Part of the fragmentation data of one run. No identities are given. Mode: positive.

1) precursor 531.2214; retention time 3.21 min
<peaks>
356.0705 ... 6%
316.0877 ... 6%
283.0042 ... 13%
277.1054 ... 100%
259.0900 ... 14%
241.0954 ... 8%
226.1312 ... 11%
219.0301 ... 12%
218.0816 ... 10%
202.0723 ... 9%
187.0751 ... 5%
149.0988 ... 10%
86.0962 ... 17%
68.0476 ... 11%
</peaks>

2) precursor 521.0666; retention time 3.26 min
<peaks>
521.0652 ... 100%
455.1060 ... 14%
427.1138 ... 2%
397.0988 ... 2%
371.0860 ... 2%
313.0780 ... 10%
291.0600 ... 5%
271.0816 ... 3%
263.0654 ... 5%
254.0414 ... 4%
229.0461 ... 3%
206.0287 ... 4%
165.0153 ... 3%
114.1450 ... 2%
</peaks>

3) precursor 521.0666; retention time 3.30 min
<peaks>
521.0669 ... 100%
455.1028 ... 18%
429.1282 ... 16%
415.0632 ... 8%
406.0924 ... 5%
379.0372 ... 2%
374.1945 ... 4%
369.0706 ... 4%
263.0605 ... 3%
251.0594 ... 3%
219.0077 ... 6%
189.0497 ... 4%
187.2216 ... 2%
138.0278 ... 3%
</peaks>

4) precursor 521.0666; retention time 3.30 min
<peaks>
521.0698 ... 10%
455.4169 ... 12%
429.1308 ... 6%
401.3307 ... 7%
331.0696 ... 11%
312.0521 ... 100%
278.9949 ... 9%
210.0528 ... 16%
185.0720 ... 23%
175.0322 ... 10%
155.0784 ... 12%
120.0040 ... 30%
119.0184 ... 24%
97.0650 ... 28%
</peaks>

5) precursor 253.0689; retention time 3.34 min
<peaks>
198.9318 ... 71%
152.0686 ... 8%
139.0034 ... 44%
129.1453 ... 39%
128.1067 ... 100%
113.9857 ... 56%
97.0647 ... 14%
95.0491 ... 37%
</peaks>

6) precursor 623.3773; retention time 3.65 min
<peaks>
623.3757 ... 100%
529.7519 ... 3%
523.0254 ... 2%
430.2663 ... 13%
379.1439 ... 2%
331.1990 ... 7%
302.1739 ... 2%
293.1858 ... 7%
266.1518 ... 6%
259.0504 ... 3%
254.0469 ... 3%
230.1513 ... 4%
194.1174 ... 11%
95.0469 ... 2%
</peaks>

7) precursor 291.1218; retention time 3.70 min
<peaks>
273.0410 ... 57%
238.2534 ... 14%
231.9582 ... 33%
231.0291 ... 77%
216.0878 ... 6%
216.0599 ... 6%
216.0092 ... 99%
170.1423 ... 5%
170.0602 ... 100%
164.1171 ... 52%
</peaks>

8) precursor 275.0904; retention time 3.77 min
<peaks>
275.0883 ... 100%
247.0593 ... 23%
233.0914 ... 20%
216.0955 ... 8%
198.9292 ... 30%
167.0190 ... 14%
147.0925 ... 8%
147.0800 ... 17%
143.1650 ... 11%
128.1058 ... 25%
124.9653 ... 13%
105.0263 ... 70%
100.0479 ... 55%
86.0962 ... 27%
</peaks>

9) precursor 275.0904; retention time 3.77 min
<peaks>
237.0653 ... 13%
216.9408 ... 44%
204.0395 ... 9%
201.0541 ... 16%
200.1988 ... 13%
180.9198 ... 24%
136.9924 ... 25%
127.8643 ... 39%
127.0550 ... 100%
118.0738 ... 5%
67.0501 ... 22%
41.0382 ... 56%
</peaks>

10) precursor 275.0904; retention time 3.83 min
<peaks>
265.7973 ... 85%
240.9906 ... 100%
239.0383 ... 22%
230.0796 ... 15%
216.9395 ... 25%
215.1160 ... 4%
215.0804 ... 49%
198.9328 ... 46%
198.0904 ... 29%
175.0698 ... 52%
157.0296 ... 26%
115.0403 ... 66%
87.0992 ... 93%
84.0788 ... 84%
</peaks>

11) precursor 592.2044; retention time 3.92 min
<peaks>
460.1649 ... 3%
459.1675 ... 32%
441.1562 ... 20%
330.1246 ... 15%
324.0970 ... 9%
314.1123 ... 7%
298.0915 ... 4%
297.0872 ... 100%
296.1022 ... 11%
279.0970 ... 5%
279.0760 ... 7%
261.0634 ... 6%
</peaks>

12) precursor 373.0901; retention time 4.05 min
<peaks>
373.0859 ... 39%
332.9519 ... 5%
324.9973 ... 4%
315.0464 ... 15%
258.1120 ... 3%
257.0077 ... 13%
247.0604 ... 24%
244.7790 ... 5%
236.0394 ... 5%
235.0583 ... 100%
234.1582 ... 7%
177.0134 ... 44%
149.0198 ... 40%
128.0683 ... 15%
</peaks>

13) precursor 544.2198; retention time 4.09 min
<peaks>
393.2504 ... 32%
349.1475 ... 48%
348.1451 ... 72%
306.1165 ... 40%
273.1471 ... 34%
250.0901 ... 46%
224.1450 ... 100%
193.0737 ... 54%
192.0624 ... 34%
191.0566 ... 44%
162.0279 ... 44%
156.0815 ... 68%
146.0596 ... 38%
129.1020 ... 71%
</peaks>

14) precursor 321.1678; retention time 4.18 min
<peaks>
165.0639 ... 5%
150.0541 ... 54%
142.9433 ... 63%
134.9845 ... 51%
130.0894 ... 5%
130.0635 ... 100%
105.0725 ... 53%
104.9661 ... 6%
103.0803 ... 4%
103.0538 ... 59%
72.9387 ... 18%
40.9691 ... 4%
</peaks>

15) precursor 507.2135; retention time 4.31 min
<peaks>
507.2134 ... 35%
367.1638 ... 33%
349.1551 ... 31%
325.1541 ... 30%
307.1443 ... 52%
266.1176 ... 47%
253.1090 ... 31%
239.0932 ... 28%
238.1206 ... 29%
226.1223 ... 58%
184.0755 ... 64%
182.0805 ... 68%
160.0758 ... 100%
96.0802 ... 41%
</peaks>

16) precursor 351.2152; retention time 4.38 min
<peaks>
351.2135 ... 100%
333.2929 ... 7%
333.2047 ... 22%
333.0724 ... 4%
332.9698 ... 4%
315.3077 ... 3%
314.9254 ... 1%
291.8811 ... 3%
279.7740 ... 1%
270.1022 ... 1%
244.0824 ... 10%
192.1400 ... 7%
191.0711 ... 1%
165.0536 ... 12%
</peaks>

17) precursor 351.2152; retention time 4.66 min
<peaks>
320.0257 ... 14%
256.8525 ... 18%
212.0702 ... 44%
207.0632 ... 93%
183.0133 ... 17%
179.1067 ... 4%
179.0654 ... 100%
135.0670 ... 4%
106.9046 ... 8%
98.9607 ... 30%
96.9731 ... 95%
</peaks>

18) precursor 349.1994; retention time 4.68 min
<peaks>
349.1997 ... 100%
332.1346 ... 3%
331.1873 ... 33%
331.0817 ... 6%
273.0685 ... 6%
263.9469 ... 21%
203.0690 ... 5%
95.0475 ... 8%
</peaks>

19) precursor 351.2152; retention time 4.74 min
<peaks>
176.0669 ... 5%
176.0134 ... 96%
169.1072 ... 45%
153.9911 ... 42%
140.0326 ... 27%
135.0436 ... 100%
81.0329 ... 32%
67.0533 ... 41%
</peaks>

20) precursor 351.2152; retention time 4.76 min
<peaks>
279.1486 ... 100%
260.8906 ... 89%
231.0865 ... 13%
197.0707 ... 20%
196.1109 ... 65%
162.0893 ... 46%
111.0285 ... 32%
</peaks>

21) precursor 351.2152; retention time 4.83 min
<peaks>
267.9312 ... 100%
187.0369 ... 47%
65.0224 ... 98%
</peaks>

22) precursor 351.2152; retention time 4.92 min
<peaks>
347.1314 ... 37%
308.0714 ... 63%
234.0951 ... 5%
233.1200 ... 96%
232.9014 ... 30%
195.0808 ... 100%
161.1168 ... 63%
154.1875 ... 24%
149.0571 ... 66%
149.0059 ... 45%
107.0835 ... 56%
</peaks>

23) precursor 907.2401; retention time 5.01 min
<peaks>
907.2382 ... 100%
503.0547 ... 97%
427.1720 ... 13%
</peaks>

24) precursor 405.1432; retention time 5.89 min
<peaks>
385.7683 ... 9%
275.1148 ... 36%
228.0592 ... 13%
207.0672 ... 15%
203.0557 ... 41%
196.1079 ... 22%
186.0846 ... 35%
184.0761 ... 100%
174.0185 ... 9%
169.0890 ... 20%
169.0511 ... 30%
168.0933 ... 34%
161.0466 ... 10%
160.0764 ... 31%
</peaks>

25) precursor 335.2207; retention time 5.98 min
<peaks>
249.1015 ... 42%
236.0928 ... 25%
230.0900 ... 31%
208.1047 ... 32%
195.1057 ... 49%
194.1654 ... 34%
194.0597 ... 74%
193.0782 ... 100%
182.0993 ... 29%
166.0515 ... 42%
153.0584 ... 69%
98.0592 ... 45%
82.0627 ... 61%
43.0529 ... 28%
</peaks>

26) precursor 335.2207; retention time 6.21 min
<peaks>
335.2191 ... 100%
299.9240 ... 8%
278.7702 ... 2%
278.0791 ... 8%
276.8865 ... 1%
258.8951 ... 4%
257.1199 ... 2%
251.1256 ... 4%
236.2280 ... 2%
234.0903 ... 14%
220.1533 ... 6%
180.0666 ... 1%
131.0847 ... 3%
</peaks>

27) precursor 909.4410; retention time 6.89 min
<peaks>
909.4396 ... 23%
495.2354 ... 12%
438.1964 ... 3%
437.1936 ... 100%
</peaks>

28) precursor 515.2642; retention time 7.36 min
<peaks>
515.2625 ... 100%
512.3962 ... 5%
487.2743 ... 21%
388.2008 ... 3%
385.2726 ... 4%
367.2074 ... 10%
338.1816 ... 6%
286.1291 ... 7%
241.1314 ... 11%
220.1431 ... 11%
197.1151 ... 15%
170.0569 ... 4%
168.1772 ... 8%
120.0801 ... 4%
</peaks>

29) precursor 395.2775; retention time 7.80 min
<peaks>
226.0210 ... 24%
191.0858 ... 4%
185.8177 ... 11%
169.0845 ... 5%
121.1011 ... 8%
114.9848 ... 21%
70.0720 ... 100%
</peaks>

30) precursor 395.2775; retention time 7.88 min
<peaks>
316.8071 ... 18%
251.1169 ... 31%
250.0630 ... 85%
206.0689 ... 11%
83.0864 ... 100%
</peaks>

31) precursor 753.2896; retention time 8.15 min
<peaks>
753.2900 ... 100%
748.4047 ... 1%
735.3804 ... 5%
729.5025 ... 3%
507.7858 ... 1%
389.1469 ... 8%
388.1385 ... 11%
387.1294 ... 29%
205.0729 ... 2%
</peaks>

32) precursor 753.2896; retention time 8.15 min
<peaks>
753.2881 ... 16%
389.1476 ... 23%
388.1389 ... 66%
387.1325 ... 100%
</peaks>

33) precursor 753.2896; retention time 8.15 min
<peaks>
753.2817 ... 6%
389.1465 ... 17%
388.9976 ... 3%
388.4124 ... 3%
388.3388 ... 3%
388.1381 ... 100%
387.1320 ... 33%
206.0582 ... 5%
205.0688 ... 11%
204.0638 ... 17%
191.0508 ... 8%
182.0794 ... 5%
</peaks>

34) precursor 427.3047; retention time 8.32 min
<peaks>
427.3069 ... 30%
417.4493 ... 26%
267.2135 ... 62%
250.0854 ... 30%
191.1090 ... 32%
189.1273 ... 26%
186.0884 ... 37%
160.0729 ... 18%
159.0990 ... 59%
137.0601 ... 55%
129.0681 ... 84%
107.0478 ... 32%
57.0690 ... 49%
41.0367 ... 100%
</peaks>

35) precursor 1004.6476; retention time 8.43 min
<peaks>
1004.6483 ... 44%
512.3732 ... 13%
380.3346 ... 3%
379.3359 ... 100%
134.0450 ... 6%
</peaks>

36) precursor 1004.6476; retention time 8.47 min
<peaks>
1004.6473 ... 53%
512.3742 ... 20%
380.3404 ... 4%
379.3364 ... 100%
309.2570 ... 4%
134.0443 ... 6%
120.0789 ... 4%
</peaks>

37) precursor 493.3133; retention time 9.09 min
<peaks>
493.3115 ... 9%
465.2869 ... 12%
394.2124 ... 13%
353.2659 ... 100%
346.2122 ... 9%
295.1439 ... 4%
247.1435 ... 7%
219.1504 ... 3%
120.0805 ... 4%
</peaks>

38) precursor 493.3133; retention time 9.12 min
<peaks>
493.3109 ... 11%
465.2850 ... 9%
394.2119 ... 11%
353.2656 ... 100%
346.2116 ... 13%
295.1435 ... 5%
247.1423 ... 4%
</peaks>

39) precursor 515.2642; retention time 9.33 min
<peaks>
515.2618 ... 100%
512.6702 ... 2%
511.9909 ... 2%
510.6533 ... 4%
487.5901 ... 2%
487.2647 ... 27%
388.1995 ... 5%
340.1993 ... 15%
265.1108 ... 7%
256.2327 ... 2%
252.0967 ... 14%
248.1341 ... 2%
242.1368 ... 3%
193.1240 ... 5%
</peaks>

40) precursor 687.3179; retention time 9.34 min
<peaks>
546.2706 ... 16%
488.1800 ... 9%
473.1695 ... 14%
472.1892 ... 15%
405.2317 ... 12%
361.1538 ... 24%
349.1546 ... 34%
210.1273 ... 22%
208.1122 ... 13%
198.1267 ... 100%
196.1121 ... 24%
182.0806 ... 64%
130.0656 ... 9%
125.0235 ... 14%
</peaks>

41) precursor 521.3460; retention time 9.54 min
<peaks>
381.3281 ... 5%
381.2913 ... 70%
239.0220 ... 62%
227.0732 ... 26%
163.0720 ... 20%
163.0372 ... 100%
75.0996 ... 12%
</peaks>

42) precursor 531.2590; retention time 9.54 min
<peaks>
531.2581 ... 100%
503.2608 ... 37%
451.7659 ... 6%
383.9035 ... 8%
336.0809 ... 5%
281.8205 ... 22%
154.0641 ... 4%
</peaks>

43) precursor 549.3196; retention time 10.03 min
<peaks>
549.3154 ... 100%
461.2382 ... 3%
401.2370 ... 3%
159.0934 ... 11%
152.0374 ... 10%
149.0602 ... 14%
105.0160 ... 46%
97.0992 ... 30%
</peaks>

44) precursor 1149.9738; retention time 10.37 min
<peaks>
1149.9724 ... 100%
587.4843 ... 7%
586.4804 ... 98%
</peaks>

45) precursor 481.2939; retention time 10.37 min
<peaks>
481.2888 ... 42%
472.3427 ... 10%
356.2280 ... 22%
355.9110 ... 5%
355.2248 ... 100%
300.1339 ... 4%
238.1039 ... 4%
167.0677 ... 25%
150.0987 ... 6%
145.0247 ... 19%
137.1312 ... 27%
</peaks>

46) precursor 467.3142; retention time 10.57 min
<peaks>
467.3129 ... 40%
186.2206 ... 100%
</peaks>

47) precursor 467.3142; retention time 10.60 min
<peaks>
186.2907 ... 3%
186.2220 ... 100%
185.3418 ... 3%
130.1587 ... 31%
101.0689 ... 19%
</peaks>

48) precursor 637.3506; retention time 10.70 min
<peaks>
637.3471 ... 100%
633.8410 ... 1%
490.4955 ... 1%
489.2580 ... 12%
217.1584 ... 1%
186.2202 ... 3%
92.0217 ... 2%
</peaks>

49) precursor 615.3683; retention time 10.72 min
<peaks>
615.3664 ... 100%
612.5918 ... 4%
481.2615 ... 5%
467.2788 ... 24%
303.1955 ... 15%
301.1771 ... 3%
266.1974 ... 4%
225.1631 ... 5%
171.1002 ... 10%
153.0881 ... 10%
149.0943 ... 5%
147.0801 ... 21%
133.1005 ... 70%
109.0993 ... 7%
</peaks>

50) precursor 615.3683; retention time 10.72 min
<peaks>
615.3633 ... 10%
319.1926 ... 17%
317.1763 ... 7%
187.1128 ... 5%
165.0908 ... 8%
153.0882 ... 7%
149.0943 ... 15%
147.0799 ... 29%
133.1006 ... 100%
107.0845 ... 6%
103.0526 ... 4%
97.0651 ... 6%
91.0531 ... 4%
85.0635 ... 8%
</peaks>

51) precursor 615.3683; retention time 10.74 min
<peaks>
615.3672 ... 100%
468.2875 ... 12%
467.2795 ... 21%
319.1860 ... 14%
317.1711 ... 4%
299.1588 ... 5%
265.1942 ... 4%
249.1104 ... 6%
247.1300 ... 18%
187.1121 ... 9%
133.1000 ... 88%
123.0830 ... 6%
109.0630 ... 5%
81.0344 ... 11%
</peaks>

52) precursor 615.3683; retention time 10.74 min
<peaks>
199.1132 ... 9%
147.1174 ... 12%
147.0801 ... 23%
145.0998 ... 7%
137.0951 ... 5%
133.1001 ... 100%
105.0690 ... 20%
97.0617 ... 3%
91.0533 ... 33%
69.0337 ... 11%
57.0325 ... 5%
</peaks>

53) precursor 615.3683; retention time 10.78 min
<peaks>
615.3672 ... 100%
580.5264 ... 5%
467.2794 ... 21%
363.1774 ... 5%
319.1920 ... 19%
317.1740 ... 12%
273.1793 ... 7%
169.0845 ... 10%
159.1153 ... 8%
147.0799 ... 10%
134.1012 ... 17%
133.1016 ... 52%
123.0792 ... 16%
101.0588 ... 7%
</peaks>

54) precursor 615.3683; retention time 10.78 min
<peaks>
540.0390 ... 3%
319.1909 ... 15%
317.1883 ... 3%
213.1285 ... 8%
197.1285 ... 5%
191.1765 ... 4%
149.0946 ... 11%
147.0803 ... 28%
143.0837 ... 12%
137.0949 ... 4%
133.1003 ... 100%
91.0527 ... 6%
85.0637 ... 24%
</peaks>

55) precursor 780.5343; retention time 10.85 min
<peaks>
780.5317 ... 100%
775.7838 ... 4%
775.0344 ... 3%
681.1108 ... 3%
549.5936 ... 5%
363.1664 ... 2%
102.0902 ... 56%
60.0439 ... 56%
</peaks>

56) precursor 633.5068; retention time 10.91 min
<peaks>
633.5090 ... 100%
321.2412 ... 3%
286.1726 ... 11%
60.0439 ... 5%
</peaks>

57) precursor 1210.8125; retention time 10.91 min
<peaks>
1210.8140 ... 100%
1203.6635 ... 4%
1202.8605 ... 2%
1119.7054 ... 3%
1101.6986 ... 4%
1007.6108 ... 1%
843.5366 ... 3%
800.4320 ... 2%
689.2974 ... 3%
637.2998 ... 3%
515.4593 ... 1%
350.6622 ... 1%
260.1812 ... 1%
259.1701 ... 12%
</peaks>

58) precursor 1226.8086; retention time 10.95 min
<peaks>
1226.8052 ... 100%
1220.0745 ... 4%
1153.7356 ... 3%
1097.6536 ... 4%
1079.6371 ... 6%
1066.0104 ... 6%
1042.5985 ... 2%
1041.5908 ... 9%
986.5159 ... 5%
985.5291 ... 10%
875.5241 ... 9%
871.2404 ... 5%
747.4020 ... 5%
661.3406 ... 8%
</peaks>

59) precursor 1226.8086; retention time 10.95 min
<peaks>
1097.6530 ... 23%
1041.5942 ... 92%
985.5206 ... 100%
875.5249 ... 32%
838.4852 ... 24%
819.4695 ... 28%
803.4716 ... 29%
747.4114 ... 19%
537.2402 ... 34%
508.1021 ... 20%
259.1679 ... 88%
221.1166 ... 22%
137.0956 ... 43%
85.0280 ... 73%
</peaks>

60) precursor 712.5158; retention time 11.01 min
<peaks>
696.1481 ... 4%
695.4888 ... 33%
561.3798 ... 8%
547.3974 ... 6%
545.3844 ... 9%
529.3726 ... 4%
399.3108 ... 25%
381.3023 ... 7%
171.1001 ... 16%
147.0817 ... 9%
135.0799 ... 11%
133.1007 ... 100%
102.0917 ... 5%
69.0317 ... 9%
</peaks>

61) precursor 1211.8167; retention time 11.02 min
<peaks>
1211.8086 ... 25%
970.5366 ... 42%
969.5267 ... 25%
914.4736 ... 100%
913.4749 ... 21%
860.5367 ... 26%
858.4125 ... 86%
857.4072 ... 53%
804.4738 ... 36%
748.4131 ... 30%
691.3425 ... 36%
676.3499 ... 18%
221.1175 ... 18%
219.1730 ... 26%
</peaks>

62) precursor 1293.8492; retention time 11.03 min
<peaks>
1293.8453 ... 100%
607.8701 ... 3%
206.1253 ... 10%
102.0930 ... 3%
101.0703 ... 43%
</peaks>

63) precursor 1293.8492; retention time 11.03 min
<peaks>
1293.8495 ... 81%
1234.5670 ... 8%
102.0898 ... 15%
101.0702 ... 100%
60.0438 ... 4%
</peaks>

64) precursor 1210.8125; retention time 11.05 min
<peaks>
1210.8105 ... 28%
969.5285 ... 36%
914.4671 ... 16%
913.4735 ... 100%
899.5964 ... 19%
859.5312 ... 20%
857.4088 ... 89%
747.4117 ... 52%
731.4160 ... 42%
691.3450 ... 18%
675.3507 ... 33%
619.2885 ... 15%
221.1179 ... 32%
145.0658 ... 26%
</peaks>

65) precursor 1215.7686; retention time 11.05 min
<peaks>
1215.7642 ... 100%
1208.6954 ... 2%
1076.0742 ... 2%
973.5557 ... 4%
918.5923 ... 2%
675.1545 ... 12%
665.5342 ... 8%
</peaks>

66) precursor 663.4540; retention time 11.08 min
<peaks>
551.3264 ... 15%
496.2685 ... 6%
495.2645 ... 100%
439.2032 ... 59%
383.1405 ... 21%
327.0777 ... 6%
57.0692 ... 8%
</peaks>

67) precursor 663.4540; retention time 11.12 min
<peaks>
551.3265 ... 10%
496.2681 ... 8%
495.2648 ... 100%
440.2060 ... 3%
439.2029 ... 54%
383.1406 ... 18%
327.0766 ... 6%
57.0694 ... 9%
</peaks>

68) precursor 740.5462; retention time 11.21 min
<peaks>
740.5441 ... 43%
724.5214 ... 5%
723.5169 ... 100%
590.4107 ... 3%
575.4288 ... 3%
557.4135 ... 8%
427.3400 ... 9%
409.3327 ... 6%
153.0885 ... 5%
133.1002 ... 26%
</peaks>

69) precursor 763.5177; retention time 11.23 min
<peaks>
763.5165 ... 25%
102.0901 ... 12%
101.0699 ... 100%
60.0439 ... 7%
</peaks>

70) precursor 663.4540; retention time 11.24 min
<peaks>
551.3261 ... 9%
496.2711 ... 3%
495.7301 ... 5%
495.2659 ... 100%
441.7002 ... 4%
440.2054 ... 4%
439.2025 ... 27%
383.1392 ... 18%
327.0804 ... 5%
57.0692 ... 19%
</peaks>

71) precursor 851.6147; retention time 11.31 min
<peaks>
102.0903 ... 16%
101.0700 ... 100%
60.0436 ... 12%
59.0599 ... 19%
</peaks>

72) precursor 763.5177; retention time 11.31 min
<peaks>
763.5198 ... 49%
102.0908 ... 4%
101.0695 ... 100%
60.0442 ... 11%
</peaks>

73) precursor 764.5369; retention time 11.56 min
<peaks>
764.5317 ... 50%
663.4489 ... 14%
102.0903 ... 100%
101.0703 ... 42%
60.0441 ... 65%
</peaks>

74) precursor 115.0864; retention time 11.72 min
<peaks>
42.0331 ... 100%
</peaks>

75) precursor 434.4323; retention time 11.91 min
<peaks>
186.2206 ... 100%
103.0046 ... 13%
74.0950 ... 11%
</peaks>

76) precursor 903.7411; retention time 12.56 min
<peaks>
903.7419 ... 100%
898.0890 ... 2%
623.6928 ... 1%
623.4963 ... 20%
623.0888 ... 1%
621.4865 ... 21%
93.0690 ... 10%
83.0857 ... 30%
</peaks>

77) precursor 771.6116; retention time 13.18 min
<peaks>
771.6088 ... 100%
768.9371 ... 4%
629.4113 ... 3%
599.5010 ... 13%
578.7038 ... 5%
577.8969 ... 4%
577.5153 ... 26%
515.3982 ... 3%
515.3733 ... 13%
489.3495 ... 7%
467.3728 ... 10%
277.1794 ... 4%
153.1259 ... 10%
109.1024 ... 3%
</peaks>

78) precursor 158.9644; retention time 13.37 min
<peaks>
148.0331 ... 7%
114.8394 ... 4%
113.9637 ... 99%
91.0728 ... 14%
90.9771 ... 100%
</peaks>

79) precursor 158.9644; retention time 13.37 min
<peaks>
112.9662 ... 100%
102.9445 ... 66%
</peaks>

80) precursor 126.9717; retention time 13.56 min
<peaks>
71.9297 ... 8%
68.9426 ... 19%
57.9341 ... 73%
55.9340 ... 100%
54.9456 ... 11%
</peaks>

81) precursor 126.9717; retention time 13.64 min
<peaks>
59.9290 ... 11%
57.9338 ... 10%
55.9338 ... 100%
43.0177 ... 13%
</peaks>

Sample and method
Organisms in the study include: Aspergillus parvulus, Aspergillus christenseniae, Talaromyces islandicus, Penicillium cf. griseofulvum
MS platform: 6545 Q-TOF LC/MS
Study: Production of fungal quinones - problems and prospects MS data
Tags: Penicillium, quinones, toluquinone, terreic acid, anthraquinones
